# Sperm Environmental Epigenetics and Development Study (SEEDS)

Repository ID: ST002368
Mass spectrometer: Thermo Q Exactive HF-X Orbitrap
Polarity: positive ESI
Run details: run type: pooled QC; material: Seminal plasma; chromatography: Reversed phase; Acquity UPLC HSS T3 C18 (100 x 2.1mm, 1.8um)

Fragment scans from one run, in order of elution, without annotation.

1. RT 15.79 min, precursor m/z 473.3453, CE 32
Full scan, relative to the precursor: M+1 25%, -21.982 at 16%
# mz|RA
52.590|3
52.597|1
473.345|100

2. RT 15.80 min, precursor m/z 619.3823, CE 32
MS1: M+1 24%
# mz|RA
80.948|2
165.093|1
281.137|1
302.799|1
619.386|100

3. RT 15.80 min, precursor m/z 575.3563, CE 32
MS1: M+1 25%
# mz|RA
55.032|1
63.924|3
80.948|2
165.086|1
174.196|1
565.951|1
575.360|100

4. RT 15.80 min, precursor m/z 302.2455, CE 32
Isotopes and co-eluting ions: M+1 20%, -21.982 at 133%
# mz|RA
80.948|8
88.076|14
184.887|8
200.880|8
201.885|9
213.111|9
216.873|11
218.889|23
273.854|8
274.855|16
288.971|8
302.250|100

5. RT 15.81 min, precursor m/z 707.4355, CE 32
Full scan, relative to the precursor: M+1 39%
# mz|RA
86.096|8
104.107|8
125.000|4
184.074|100

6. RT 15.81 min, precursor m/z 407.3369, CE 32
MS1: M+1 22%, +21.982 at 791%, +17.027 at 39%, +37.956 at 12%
# mz|RA
82.913|28
86.097|36
89.060|70
133.085|33
184.073|100
393.189|41

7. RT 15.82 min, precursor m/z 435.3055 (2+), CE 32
# mz|RA
69.070|2
71.086|2
82.065|2
86.096|15
104.107|3
107.086|1
121.100|2
125.000|5
153.021|2
157.014|1
167.037|2
181.052|3
184.074|100
185.077|4
195.068|3
196.928|1
256.003|12
257.009|2
258.005|2
259.000|2
264.269|28
265.271|7
274.000|3
425.299|2
425.801|38
426.303|15
426.798|13
668.523|3

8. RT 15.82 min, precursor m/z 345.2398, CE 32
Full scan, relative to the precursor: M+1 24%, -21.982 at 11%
# mz|RA
75.941|1
80.948|1
83.930|1
106.086|1
144.957|1
202.874|5
203.212|1
215.224|1
218.868|2
219.869|1
220.884|2
230.877|1
256.235|1
260.933|2
278.944|4
284.932|1
290.964|2
296.953|10
297.952|1
298.949|1
308.975|1
310.970|1
314.966|4
316.957|1
345.240|100

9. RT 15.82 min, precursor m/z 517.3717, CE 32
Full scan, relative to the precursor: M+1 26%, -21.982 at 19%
# mz|RA
51.061|1
59.923|1
80.948|1
104.107|2
122.060|1
276.060|1
459.249|1
517.372|100

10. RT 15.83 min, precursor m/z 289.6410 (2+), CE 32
# mz|RA
57.070|13
69.070|13
71.086|10
81.070|9
83.085|12
86.096|21
88.076|21
95.086|12
104.107|33
106.086|42
107.089|15
125.000|16
135.117|7
181.024|11
184.073|37
189.006|11
191.181|12
232.108|11
240.100|100
241.105|11
256.019|22
258.006|9
271.284|11
312.021|7
314.029|24
315.032|8
338.187|9
340.179|8

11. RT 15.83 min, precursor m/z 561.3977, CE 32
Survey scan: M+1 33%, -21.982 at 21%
# mz|RA
80.948|1
104.107|1
184.076|1
266.824|1
302.984|1
561.398|100

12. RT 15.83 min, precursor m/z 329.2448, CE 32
# mz|RA
71.067|1
80.948|5
82.945|2
84.937|1
98.984|44
131.082|1
174.991|7
176.988|4
219.210|2
282.939|3
294.956|2
297.043|2
300.949|3
302.767|1
329.246|100

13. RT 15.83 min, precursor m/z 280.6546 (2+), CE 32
# mz|RA
56.965|4
69.070|6
86.096|10
95.085|4
97.101|4
104.107|25
111.515|5
112.991|14
120.519|10
125.000|4
129.524|29
131.001|6
138.530|5
148.532|88
149.032|6
157.537|62
164.545|14
184.073|32
210.967|4
240.100|16
243.635|5
271.648|22
272.150|6
280.655|100
296.057|5
299.060|5
321.210|13
339.218|8

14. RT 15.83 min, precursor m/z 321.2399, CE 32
# mz|RA
80.947|30
84.938|28
88.929|25
109.101|26
163.005|30
188.878|41
204.874|52
206.887|78
220.870|32
221.881|28
222.883|100
277.097|27
289.182|36
306.941|100

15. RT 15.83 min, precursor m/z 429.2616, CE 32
# mz|RA
80.949|34
86.096|29
91.058|28
168.945|26
184.074|100
203.919|22
317.138|31
404.305|27
413.309|65

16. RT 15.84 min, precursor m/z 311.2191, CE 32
# mz|RA
57.070|40
69.070|55
81.070|54
83.085|45
86.097|37
91.056|30
95.086|84
104.107|75
107.052|29
109.102|56
153.129|40
196.929|35
218.872|41
225.043|59
252.957|77
279.166|31
279.232|100
297.173|35

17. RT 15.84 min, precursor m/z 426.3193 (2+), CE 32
# mz|RA
79.055|2
86.096|8
93.071|3
95.085|2
104.108|4
120.520|2
129.525|5
162.947|12
180.088|2
180.957|14
184.038|2
184.074|16
198.969|9
212.573|2
234.634|3
240.033|8
243.636|3
264.268|19
265.271|2
273.981|2
285.686|2
305.500|2
315.124|4
366.207|2
417.315|29
417.815|13
426.325|100
528.321|3

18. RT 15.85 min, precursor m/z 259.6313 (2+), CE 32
# mz|RA
136.931|42
154.943|31
168.925|11
172.953|10
185.030|15
185.928|13
192.958|23
197.031|12
201.867|9
203.939|12
210.968|27
212.946|11
213.960|16
215.040|70
216.041|8
218.870|12
219.875|16
227.050|9
228.979|12
231.969|10
245.051|89
246.053|12
321.210|22
339.220|12
401.177|8
457.202|44
475.213|100
476.214|18

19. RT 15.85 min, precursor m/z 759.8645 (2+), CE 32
# mz|RA
184.074|16
291.805|6
302.799|3
303.807|4
307.801|6
331.797|4
377.872|4
380.743|4
397.906|5
405.875|11
423.883|4
435.921|10
437.922|5
439.914|22
440.917|5
453.931|11
538.869|5
556.885|4
584.908|6
596.897|17
597.906|8
598.891|100
599.892|31
600.894|7
612.895|5
757.865|17
920.841|10
921.812|4

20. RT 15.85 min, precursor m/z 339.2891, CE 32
# mz|RA
55.055|52
57.034|24
57.070|28
67.054|44
69.070|100
71.086|17
79.054|15
81.070|73
83.086|87
85.101|12
93.070|25
95.086|90
97.065|8
97.101|58
107.086|22
109.101|49
111.080|8
111.117|18
121.101|42
123.117|17
135.117|35
149.133|19
163.149|8
202.873|11
220.885|9
265.253|13
310.931|12
322.951|8

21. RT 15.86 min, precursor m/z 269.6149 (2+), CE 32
# mz|RA
55.055|18
57.070|67
69.070|26
71.086|36
81.070|21
83.085|19
85.101|15
95.085|26
97.101|14
108.959|10
109.100|12
121.100|15
195.945|37
200.897|20
210.936|23
213.956|98
214.942|28
215.959|32
216.955|100
217.952|56
228.943|14
229.939|15
230.938|13
240.958|14
271.983|46
272.983|56
273.979|85
476.171|13

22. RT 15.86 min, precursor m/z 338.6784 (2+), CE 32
# mz|RA
55.055|48
57.034|26
57.070|33
67.054|48
69.070|100
71.086|21
79.054|17
81.070|78
83.086|93
84.806|18
84.817|10
85.101|13
93.070|30
95.086|91
97.065|10
97.101|70
107.085|28
109.101|50
111.117|26
121.101|58
123.117|18
135.117|42
149.132|21
202.873|12
265.253|15
304.943|13
310.930|13
322.953|12

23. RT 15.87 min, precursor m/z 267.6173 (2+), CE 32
# mz|RA
57.070|18
67.054|10
69.070|15
71.086|10
81.070|18
83.086|13
95.086|25
97.101|12
106.964|13
109.101|13
170.914|17
195.945|38
208.930|14
213.956|100
220.956|11
225.943|14
226.941|43
258.611|12
269.983|41
336.182|10
337.185|12
417.149|22
435.158|10
472.173|13
473.176|55
474.180|12
490.182|12
491.187|25

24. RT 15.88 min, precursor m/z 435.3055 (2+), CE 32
# mz|RA
81.070|2
82.066|2
86.097|13
93.070|2
95.086|2
104.107|3
107.086|2
125.001|5
153.021|2
167.036|2
181.053|3
184.037|3
184.073|100
185.078|4
195.068|3
256.002|12
257.006|2
258.005|2
259.003|3
264.269|26
264.332|2
265.272|6
274.003|2
321.122|2
425.802|39
426.303|16
426.802|11
668.529|4

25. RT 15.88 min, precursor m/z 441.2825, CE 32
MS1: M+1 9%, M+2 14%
# mz|RA
184.075|2
184.952|3
286.832|1
315.161|1
425.311|1
441.286|100

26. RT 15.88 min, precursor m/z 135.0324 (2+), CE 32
# mz|RA
57.935|8
58.943|43
59.941|18
74.938|14
75.935|10
75.945|15
77.951|6
84.961|11
86.096|19
87.100|73
88.953|17
91.940|54
92.937|4
92.948|25
93.070|4
93.956|5
102.932|4
104.948|100
106.964|67
107.084|4
108.943|4
116.960|3
117.110|7
118.964|4
120.944|19
121.942|7
122.959|8
138.953|9

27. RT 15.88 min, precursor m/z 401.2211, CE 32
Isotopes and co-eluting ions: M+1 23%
# mz|RA
51.915|2
57.070|3
80.948|4
81.070|3
85.101|3
95.086|4
97.028|4
109.101|2
112.991|5
123.117|3
131.001|4
281.179|37
299.189|100
299.252|2
302.789|3
311.296|14
312.298|9
313.209|7
317.198|15
325.208|3
343.135|4
349.265|2
355.215|17
383.305|3

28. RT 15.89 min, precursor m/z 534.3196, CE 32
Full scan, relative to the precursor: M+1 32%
# mz|RA
104.107|11
140.070|19
184.074|9
188.925|8
195.945|23
208.931|15
213.957|65
226.942|31
256.266|7
269.983|38
337.183|11
397.269|32
417.148|12
471.160|20
473.174|100
491.182|34

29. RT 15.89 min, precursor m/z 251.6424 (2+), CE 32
# mz|RA
57.070|14
59.049|14
81.071|9
93.762|9
95.086|11
98.984|96
99.081|42
116.986|12
149.022|14
161.011|52
170.998|9
173.011|100
191.020|11
195.913|18
196.922|11
219.016|33
220.016|15

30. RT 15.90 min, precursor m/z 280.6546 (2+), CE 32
# mz|RA
57.070|39
64.229|28
69.070|24
80.948|31
81.070|44
83.086|31
85.029|33
95.085|74
109.101|38
111.329|29
123.117|37
128.686|24
129.524|39
148.532|86
149.024|80
150.028|51
153.287|25
157.537|72
164.542|23
165.092|61
208.882|73
226.895|33
245.228|36
263.237|39
272.150|32
280.654|56
299.063|100
302.812|27
